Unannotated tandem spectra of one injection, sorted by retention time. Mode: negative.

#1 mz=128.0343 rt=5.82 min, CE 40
[
61.9870 / 13
128.0344 / 100
]

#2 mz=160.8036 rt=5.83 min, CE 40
[
132.9808 / 100
]

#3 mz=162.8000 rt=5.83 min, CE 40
[
162.8385 / 100
162.8872 / 1
162.9027 / 1
]

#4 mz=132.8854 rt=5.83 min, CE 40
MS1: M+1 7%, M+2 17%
[
92.0239 / 3
99.0530 / 1
99.9244 / 2
107.0357 / 2
132.8857 / 100
]

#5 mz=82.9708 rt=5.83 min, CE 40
[
81.9153 / 100
]

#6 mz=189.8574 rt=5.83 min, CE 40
[
61.9872 / 17
102.9477 / 6
143.8642 / 100
145.8612 / 12
161.8741 / 14
189.8583 / 9
]

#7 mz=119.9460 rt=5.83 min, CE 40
[
61.9872 / 100
76.9639 / 7
92.9586 / 34
]

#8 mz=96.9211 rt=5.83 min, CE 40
[
53.0127 / 5
78.9580 / 100
96.9202 / 29
]

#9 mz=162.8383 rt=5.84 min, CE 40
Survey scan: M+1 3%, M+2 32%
[
162.8384 / 100
162.8871 / 1
162.9028 / 1
]

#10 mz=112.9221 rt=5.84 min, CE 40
[
68.9944 / 11
92.6464 / 5
102.9866 / 8
112.9220 / 100
]

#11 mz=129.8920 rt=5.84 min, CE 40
[
61.9872 / 7
85.0651 / 5
102.9874 / 19
129.8920 / 100
]

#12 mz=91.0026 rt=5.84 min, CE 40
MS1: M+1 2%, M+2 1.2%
[
64.2994 / 85
67.9845 / 90
69.5621 / 100
]

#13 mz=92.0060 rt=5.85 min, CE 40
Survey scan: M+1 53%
[
54.5359 / 80
65.3895 / 76
80.0640 / 100
]

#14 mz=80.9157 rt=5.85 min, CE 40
[
57.3219 / 1
80.9157 / 100
]

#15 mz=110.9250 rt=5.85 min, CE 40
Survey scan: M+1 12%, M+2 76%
[
62.0207 / 4
68.9946 / 7
110.9250 / 100
]

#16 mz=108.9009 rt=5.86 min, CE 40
[
57.1211 / 47
108.9012 / 100
]

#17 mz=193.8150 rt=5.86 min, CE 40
[
61.9873 / 5
158.8461 / 10
160.8414 / 100
193.8153 / 4
]

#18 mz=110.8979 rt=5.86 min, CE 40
[
57.8796 / 53
110.8979 / 100
]

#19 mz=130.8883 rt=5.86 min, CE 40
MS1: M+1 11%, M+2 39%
[
102.9873 / 1
115.9190 / 1
130.8883 / 100
]

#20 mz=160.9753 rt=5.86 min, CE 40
[
132.9802 / 100
]

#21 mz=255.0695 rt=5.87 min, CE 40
[
96.9272 / 15
110.9249 / 7
112.9221 / 38
114.9184 / 4
138.9202 / 18
140.9171 / 100
141.9179 / 9
142.9142 / 13
191.1076 / 5
219.8451 / 13
255.0702 / 17
]

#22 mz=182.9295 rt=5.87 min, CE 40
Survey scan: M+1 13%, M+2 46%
[
61.9873 / 100
182.9295 / 56
]

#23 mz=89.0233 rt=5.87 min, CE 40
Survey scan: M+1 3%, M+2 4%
[
71.0126 / 2
87.0077 / 3
89.0234 / 100
]

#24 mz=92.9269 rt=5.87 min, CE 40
[
52.2618 / 2
62.3763 / 1
76.8250 / 2
92.9270 / 100
]

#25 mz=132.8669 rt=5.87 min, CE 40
[
92.0240 / 8
99.9249 / 4
115.9196 / 7
130.1340 / 3
132.8660 / 100
]

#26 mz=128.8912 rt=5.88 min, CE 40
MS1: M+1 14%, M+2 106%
[
52.9077 / 1
61.9876 / 1
128.8912 / 100
]

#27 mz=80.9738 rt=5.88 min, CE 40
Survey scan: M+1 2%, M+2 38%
[
50.0028 / 96
57.9577 / 100
]

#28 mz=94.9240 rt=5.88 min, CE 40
[
78.9579 / 42
90.8852 / 2
94.9239 / 100
]

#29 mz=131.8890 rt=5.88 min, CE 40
[
62.5447 / 4
75.5895 / 3
76.1811 / 4
80.9657 / 4
115.9193 / 9
131.8889 / 100
]

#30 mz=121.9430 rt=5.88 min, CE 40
[
61.9873 / 100
74.3617 / 8
94.9561 / 24
100.2864 / 7
106.6963 / 7
]

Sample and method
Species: Homo sapiens
Instrument: Thermo Orbitrap Exploris 120
Material: whole blood
Method: negative ion mode, C18
This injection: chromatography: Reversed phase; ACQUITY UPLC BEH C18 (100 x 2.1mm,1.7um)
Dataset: Metabolomics characterization of blood samples from patients with maple syrup urine disease (MSUD) in comparison to healthy controls
